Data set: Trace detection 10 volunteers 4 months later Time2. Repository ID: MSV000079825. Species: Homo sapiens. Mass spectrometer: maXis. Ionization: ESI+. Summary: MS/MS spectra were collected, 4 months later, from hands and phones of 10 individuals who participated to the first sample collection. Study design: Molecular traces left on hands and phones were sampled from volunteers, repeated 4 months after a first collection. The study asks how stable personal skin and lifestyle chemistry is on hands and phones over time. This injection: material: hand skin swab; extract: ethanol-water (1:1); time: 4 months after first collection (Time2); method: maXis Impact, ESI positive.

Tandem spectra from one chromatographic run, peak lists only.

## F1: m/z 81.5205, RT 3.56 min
79.017:100

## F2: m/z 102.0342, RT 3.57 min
74.930:16 79.016:62 83.000:17 88.023:100 88.065:17 91.030:13 97.031:14 100.031:17

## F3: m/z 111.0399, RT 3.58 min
79.015:32 81.011:5 88.004:55 88.020:52 91.938:40 97.007:45 97.031:100 100.006:10 102.035:51 103.034:47 104.896:5 109.025:48 111.043:38

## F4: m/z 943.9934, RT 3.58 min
186.071:21 194.124:22 199.099:17 310.081:20 323.019:19 353.071:17 358.217:28 366.133:17 460.101:19 466.914:18 479.687:17 492.190:21 495.923:18 545.190:21 580.786:18 648.632:17 665.164:20 830.325:21 838.068:20 864.031:17 917.743:19 943.984:100

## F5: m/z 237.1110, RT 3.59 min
97.103:9 105.035:8 105.070:8 111.117:8 138.048:7 157.019:8 170.993:9 172.080:10 177.002:10 177.090:6 183.091:10 186.057:13 193.074:10 195.065:9 205.100:7 213.129:6 218.941:7 219.109:8 220.136:11 221.114:7 221.147:7 237.111:100

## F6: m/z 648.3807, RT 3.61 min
89.058:21 102.068:38 124.086:22 131.067:23 133.086:100 181.055:22 199.110:24 205.054:24 221.136:26 243.143:40 265.168:31 280.131:21 283.153:23 301.095:22 353.247:22 377.163:23 436.252:25 453.733:23 560.317:23 560.836:26 619.275:24 631.293:20

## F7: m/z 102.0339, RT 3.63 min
75.012:29 79.016:89 79.105:14 84.959:19 88.024:100 91.029:26 97.028:24 98.057:8 100.032:29

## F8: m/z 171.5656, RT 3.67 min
95.087:40 109.960:29 112.019:28 113.097:51 115.965:32 119.089:29 129.120:29 130.005:24 137.096:31 142.047:25 145.066:31 146.995:26 148.012:34 150.015:44 151.050:39 153.104:33 155.122:49 157.000:25 159.064:25 160.056:67 160.135:25 169.066:100

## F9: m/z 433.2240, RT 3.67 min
81.036:27 107.051:40 124.082:28 131.053:52 133.063:34 147.081:62 171.033:26 173.098:32 187.110:41 199.108:28 203.066:31 276.052:26 307.169:100 333.181:26 349.177:40 350.202:33 361.181:52 379.182:34 415.221:28 431.217:49 431.469:28 433.229:58

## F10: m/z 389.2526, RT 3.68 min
117.039:9 129.102:12 135.041:11 149.131:12 155.051:9 174.076:9 190.143:9 213.147:12 215.133:10 217.099:11 231.112:10 238.978:9 257.091:9 332.999:9 343.087:11 345.085:12 347.147:20 378.792:10 387.209:10 387.223:10 387.691:12 389.253:100

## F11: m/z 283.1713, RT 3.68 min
75.042:22 80.945:23 83.084:20 107.050:100 108.057:24 109.104:20 110.104:17 135.117:19 153.126:22 172.049:22 187.109:18 189.126:24 190.132:23 197.030:18 222.235:18 223.137:27 228.097:21 239.098:20 240.072:23 243.071:19 247.235:22 281.145:26

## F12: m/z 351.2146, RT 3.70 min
131.079:9 152.086:8 165.114:9 171.153:9 179.111:9 192.111:8 215.054:8 224.120:8 249.091:10 251.822:11 253.147:8 259.103:9 264.112:10 281.141:9 302.111:9 305.177:10 308.100:11 310.116:10 310.250:9 328.136:8 349.203:19 351.213:100

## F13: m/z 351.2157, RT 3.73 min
127.054:8 153.087:7 166.087:9 179.074:7 188.102:6 205.083:7 222.051:7 243.013:7 247.047:6 282.909:7 285.130:7 301.132:7 307.759:7 308.195:8 313.159:6 315.102:8 326.149:7 333.162:7 333.205:7 337.123:7 349.191:14 351.216:100

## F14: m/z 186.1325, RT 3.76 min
76.028:40 84.958:31 97.968:33 116.951:36 117.960:30 117.981:40 126.974:37 127.095:34 142.002:27 146.113:28 157.117:29 159.079:32 160.026:37 161.973:51 162.006:33 163.117:100 164.026:36 170.050:30 171.043:29 181.085:31 182.131:35 184.132:29

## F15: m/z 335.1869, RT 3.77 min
128.169:40 137.061:52 158.991:48 166.087:44 168.071:32 203.101:48 223.027:56 228.079:52 229.045:31 239.175:37 259.145:33 261.080:38 265.099:31 271.197:45 277.111:47 295.198:53 302.173:36 307.095:40 311.186:30 317.220:43 333.208:44 335.184:100

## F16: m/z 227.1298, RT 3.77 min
99.045:14 99.971:12 105.068:11 115.963:36 117.080:11 127.104:14 142.123:11 144.961:11 145.006:12 147.048:11 158.966:11 163.112:17 164.110:11 165.042:12 177.056:14 185.981:12 186.968:13 205.006:14 207.086:13 209.123:30 216.106:13 227.127:100

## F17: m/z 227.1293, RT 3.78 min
99.043:11 99.968:10 121.103:10 143.966:10 145.951:10 149.093:11 152.983:12 161.958:11 162.034:13 163.110:12 174.986:11 181.125:13 182.155:11 184.973:11 187.930:11 193.163:11 194.071:13 194.113:11 199.125:13 209.118:31 209.149:14 227.127:100

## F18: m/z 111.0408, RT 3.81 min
79.015:47 88.021:39 91.005:38 92.950:49 97.031:59 98.004:30 99.018:78 100.011:100

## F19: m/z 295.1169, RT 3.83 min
123.042:13 127.108:8 135.111:15 149.097:16 149.131:19 150.976:9 153.072:17 153.094:10 159.131:12 165.088:13 194.160:11 203.144:17 209.110:9 210.127:14 215.148:18 219.142:13 230.083:26 232.124:10 258.133:12 276.107:10 277.192:14 295.116:100

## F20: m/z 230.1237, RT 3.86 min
109.100:73 113.985:82 127.114:68 131.994:55 162.060:90 165.132:52 167.071:77 167.146:84 180.069:52 183.134:61 189.088:57 194.163:100 196.104:83 198.040:39 198.079:58 212.165:58 214.115:62 214.142:16 214.221:25 228.097:61

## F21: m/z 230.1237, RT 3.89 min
102.000:23 109.104:29 127.113:100 137.966:31 167.076:28 169.078:25 169.120:24 176.992:20 180.063:22 184.156:16 185.087:16 196.009:31 196.101:28 197.108:32 208.110:38 209.035:23 209.101:29 212.105:21 214.114:22 216.054:19 222.107:33

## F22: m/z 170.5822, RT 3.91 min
87.017:32 98.974:47 113.989:55 114.984:44 125.984:44 127.113:57 128.115:37 130.997:37 131.998:100 140.019:39 142.159:29 143.997:39 146.034:49 150.007:37 150.063:42 153.064:38 155.014:97 158.014:69 159.075:49 160.074:48 168.077:53 169.055:59

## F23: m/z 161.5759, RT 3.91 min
85.029:21 97.996:20 113.988:100 118.937:21 125.095:26 127.112:66 128.113:20 131.996:52 137.056:25 139.147:25 141.060:49 147.055:23 150.009:51 150.068:20 150.105:25 152.165:24 155.013:70 156.016:23 156.134:25 157.042:44 159.072:74 160.069:19

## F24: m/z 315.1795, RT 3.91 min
76.040:26 114.093:69 127.996:27 149.066:49 154.118:23 159.038:26 160.122:29 183.059:23 198.101:25 205.055:30 219.089:28 232.120:35 238.108:28 250.141:25 256.078:28 258.123:29 279.133:38 279.212:30 282.073:24 290.122:36 298.216:27 315.178:100

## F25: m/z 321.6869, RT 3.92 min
76.039:36 127.114:37 127.140:19 129.075:18 156.026:23 196.099:25 202.144:100 203.151:20 205.080:17 207.103:19 214.110:49 232.120:65 233.177:21 240.090:43 258.102:24 264.131:22 276.110:27 277.120:19 285.123:20 290.017:19 314.061:20 320.157:27

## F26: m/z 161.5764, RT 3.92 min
82.014:11 98.970:9 109.104:14 113.984:13 114.049:19 115.963:15 122.101:12 127.110:60 128.115:26 131.999:18 135.078:12 139.037:10 139.060:18 140.063:17 141.062:31 143.954:15 143.999:11 150.008:16 150.067:51 155.011:26 157.039:12 159.074:100

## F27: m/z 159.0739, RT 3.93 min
90.973:21 95.080:26 109.098:18 113.981:28 115.050:26 116.977:23 127.117:16 128.964:17 133.970:22 149.055:26 150.069:29 151.047:21 152.991:22 155.010:22 155.085:10 159.070:100

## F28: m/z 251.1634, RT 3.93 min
115.071:30 124.004:40 135.115:23 137.056:24 150.095:27 159.111:26 169.081:25 169.127:39 176.008:27 176.074:27 176.117:40 179.069:28 189.126:35 194.143:33 196.112:27 197.125:28 202.138:28 219.101:40 228.115:35 230.118:38 245.944:33 251.161:100

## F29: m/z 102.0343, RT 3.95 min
79.019:54 84.976:10 88.023:100 88.915:3 91.026:11 92.950:4 97.028:21 98.035:11 100.030:11

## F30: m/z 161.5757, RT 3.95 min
113.966:40 113.987:78 115.961:32 117.978:34 127.109:29 131.088:35 138.050:47 139.060:41 141.083:53 142.128:45 143.956:33 144.004:47 144.963:37 145.084:34 149.999:37 150.067:81 151.062:43 155.012:49 156.133:30 157.069:42 159.072:100 160.070:50

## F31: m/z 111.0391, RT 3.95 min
87.004:45 88.024:35 91.028:59 96.067:10 97.028:100 99.011:44 99.918:18 100.016:42 100.963:45 101.025:18 109.018:63 111.043:58

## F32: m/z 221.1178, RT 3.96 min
107.083:71 109.100:65 127.111:80 137.079:75 139.967:81 163.111:100 164.077:93 167.074:65 174.896:75 179.093:83 181.090:91 182.007:62 191.110:59 192.069:87 196.103:96 199.993:70 200.115:80 202.099:84 209.050:59 209.101:96 211.100:71 214.113:74

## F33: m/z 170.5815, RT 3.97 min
97.996:23 113.986:52 115.972:30 119.089:28 125.991:22 127.110:33 128.003:29 129.036:42 130.007:31 130.972:29 137.030:24 139.006:10 146.038:30 147.993:23 150.009:20 150.069:34 150.866:28 159.070:100 160.094:27 168.016:34 168.055:33 168.073:22

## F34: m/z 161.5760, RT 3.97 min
97.101:36 105.031:33 105.072:26 109.038:36 109.100:27 113.984:92 127.111:57 128.050:34 131.045:27 140.050:30 141.062:30 142.054:32 143.002:28 143.958:29 143.993:30 148.066:29 149.063:28 150.006:38 150.063:31 152.012:32 155.013:54 159.074:100

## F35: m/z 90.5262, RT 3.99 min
79.017:25 79.352:8 79.380:9 88.023:100 88.221:6 88.522:19 90.525:38

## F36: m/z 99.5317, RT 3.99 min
76.996:55 78.943:41 82.015:56 88.006:40 88.022:100 90.003:44 97.012:61 97.032:56 97.105:35

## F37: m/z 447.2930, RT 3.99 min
133.085:16 144.079:4 146.096:5 147.043:5 165.142:4 177.115:5 187.098:5 218.095:4 221.138:6 227.100:5 243.100:4 257.175:4 258.108:5 262.134:5 275.114:5 345.699:4 352.709:5 431.089:4 431.238:4 445.123:4 445.159:6 447.295:100

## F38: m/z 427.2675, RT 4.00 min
109.030:21 117.093:36 127.113:26 146.091:26 148.126:24 165.050:21 224.124:100 225.133:31 235.035:28 327.697:25 335.234:25 339.125:24 345.059:22 355.000:25 415.051:22 416.199:23 418.049:27 418.077:24 425.211:55 425.282:32 425.308:23 427.267:69

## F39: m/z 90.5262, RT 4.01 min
79.017:100 83.994:18 88.002:28 88.023:81 89.002:22 89.024:24

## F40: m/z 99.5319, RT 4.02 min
79.018:100 82.015:35 84.992:53 87.000:50 88.004:56 88.022:71 96.008:49 97.006:54 97.021:49 98.006:58

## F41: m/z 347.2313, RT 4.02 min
95.049:8 109.065:10 151.091:7 155.103:8 163.065:7 165.091:9 165.127:9 167.110:7 173.124:7 181.040:7 181.085:10 201.183:8 231.076:9 239.102:7 293.205:8 296.098:16 299.134:10 329.096:7 329.158:16 334.207:9 345.152:8 347.232:100

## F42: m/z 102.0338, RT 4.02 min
78.957:8 79.018:41 79.042:2 81.016:10 84.958:9 85.090:11 88.024:100 89.026:12 89.041:12 90.865:4 91.024:22 94.074:9 97.014:11 97.029:32 99.007:11 100.033:16

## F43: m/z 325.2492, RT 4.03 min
110.069:51 120.086:47 163.065:58 183.113:57 206.156:53 235.072:51 245.187:53 248.784:46 253.055:54 255.175:100 262.210:50 272.207:53 281.192:57 285.111:84 290.212:46 291.194:70 292.156:70 308.187:46 309.211:51 313.134:46 314.894:46 325.250:70

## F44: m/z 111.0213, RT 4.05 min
79.014:70 85.042:6 87.010:48 88.006:52 88.023:61 91.030:15 97.096:13 99.014:100 100.014:22 100.030:11 101.008:13 101.056:25 101.964:10 102.010:32 102.034:82 109.021:50

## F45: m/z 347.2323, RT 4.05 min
97.066:23 151.101:22 159.064:33 167.102:34 177.048:28 179.069:21 197.111:35 207.069:30 215.957:22 221.150:30 223.054:28 227.950:21 233.114:35 268.092:23 268.999:28 271.125:23 278.900:31 310.239:35 319.143:26 320.039:42 337.727:24 347.232:100

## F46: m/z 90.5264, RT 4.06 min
79.017:90 80.893:23 88.004:32 88.023:100

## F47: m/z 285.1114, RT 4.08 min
147.067:12 148.066:13 178.901:10 179.037:10 185.095:11 197.013:10 205.086:10 213.045:11 217.070:9 220.126:12 225.122:11 226.135:9 240.124:15 247.123:8 249.187:10 250.151:9 263.123:9 265.193:12 267.109:13 276.109:9 277.122:9 285.110:100

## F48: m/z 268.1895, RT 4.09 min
93.071:42 95.086:31 99.045:33 116.990:44 125.012:29 127.113:33 158.966:46 184.051:19 206.048:37 211.130:31 215.060:22 224.084:34 226.153:30 232.067:39 237.145:24 244.900:20 245.068:42 249.060:25 251.096:16 251.238:25 266.332:21 268.189:100

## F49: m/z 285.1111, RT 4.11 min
137.093:17 147.116:26 168.081:38 177.138:20 179.906:19 189.137:23 202.869:23 213.127:24 218.136:21 233.080:22 238.213:28 240.198:22 241.152:18 243.229:22 245.180:19 264.079:21 265.200:23 269.175:18 276.125:21 276.999:20 283.157:23 285.111:100

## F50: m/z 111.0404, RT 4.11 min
78.998:17 86.939:40 88.022:100 89.116:22 90.997:23 91.043:43 97.013:36 97.031:41 99.914:20 100.014:90 109.019:39

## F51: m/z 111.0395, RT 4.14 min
79.017:57 88.032:66 91.010:92 93.036:21 97.013:94 97.029:49 99.013:50 99.984:12 100.014:100 100.030:40 101.012:9 102.034:55 104.992:14 106.013:57 107.013:57 108.998:41

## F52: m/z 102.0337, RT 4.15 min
79.019:100 79.114:12 82.100:4 84.960:21 88.024:78 90.102:22 91.025:20 97.029:63 100.036:25 102.034:26

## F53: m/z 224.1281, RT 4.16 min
83.021:73 99.969:39 101.949:61 108.086:44 117.976:47 127.010:34 127.117:43 137.098:31 143.999:36 154.949:35 159.961:35 160.990:39 184.984:31 185.019:41 185.054:34 188.088:53 199.994:32 203.065:39 203.116:36 206.119:37 208.067:34 224.127:100

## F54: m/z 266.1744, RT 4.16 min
125.106:42 147.120:35 153.055:41 182.048:27 182.100:100 191.106:44 195.101:59 196.031:36 199.066:41 224.096:36 224.124:40 225.156:46 239.058:39 239.785:47 247.173:37 249.154:39 250.154:35 255.267:11 263.084:42

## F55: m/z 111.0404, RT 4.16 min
74.975:18 79.017:20 79.879:13 87.000:25 88.002:23 88.023:100 91.006:29 91.028:22 97.029:57 99.015:35 100.012:19 101.013:32 101.930:18 102.032:31 102.858:12 106.010:22

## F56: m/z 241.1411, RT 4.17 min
101.058:23 109.100:24 112.085:27 133.103:22 134.108:26 137.096:44 142.159:22 154.123:80 163.082:31 164.080:40 166.036:31 171.145:28 180.095:22 183.032:27 183.099:23 208.167:33 219.101:24 222.100:34 225.131:26 225.158:23 231.079:33 241.141:100

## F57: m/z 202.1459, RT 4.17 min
76.039:76 77.039:13 97.098:16 100.028:12 101.948:13 123.053:13 127.072:15 127.113:89 134.071:17 142.057:20 157.142:13 161.012:20 163.166:15 169.055:20 170.071:12 173.111:13 180.930:19 184.167:19 192.061:15 200.112:15 200.134:20 202.144:100

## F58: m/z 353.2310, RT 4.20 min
91.052:5 161.060:4 195.143:5 231.103:5 240.127:5 245.158:6 250.122:5 251.083:5 268.910:5 277.104:5 279.126:4 287.170:4 291.105:7 298.177:4 314.054:5 320.708:6 334.180:5 334.242:5 351.178:8 351.217:7 351.267:4 353.231:100

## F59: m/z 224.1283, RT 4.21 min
95.088:9 108.011:21 108.092:50 139.034:43 141.962:30 142.976:43 143.987:31 149.036:43 152.056:50 164.914:17 180.151:48 183.865:50 184.978:38 185.105:38 193.088:57 194.105:100 202.101:46 202.923:15 203.114:44 207.140:44 209.095:19 213.109:50

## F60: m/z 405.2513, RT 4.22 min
97.103:14 125.097:28 137.030:14 151.118:14 173.117:28 189.111:20 199.083:14 203.130:14 217.144:28 217.184:13 227.128:28 231.146:14 245.138:32 256.116:14 257.108:17 293.215:14 349.066:16 369.227:27 370.234:18 387.234:100 388.241:32 403.148:16

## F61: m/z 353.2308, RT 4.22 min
89.060:18 111.048:17 143.109:16 165.096:15 189.080:20 203.093:20 205.094:18 208.135:16 222.110:15 241.161:16 255.015:16 274.078:19 283.160:15 291.146:15 315.053:16 322.097:20 323.158:19 332.016:16 333.675:15 334.141:23 337.207:18 353.226:100

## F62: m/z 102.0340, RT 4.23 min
79.016:21 88.022:100 91.024:6 97.027:23 100.034:24

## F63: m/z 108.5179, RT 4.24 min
97.992:68 98.012:100
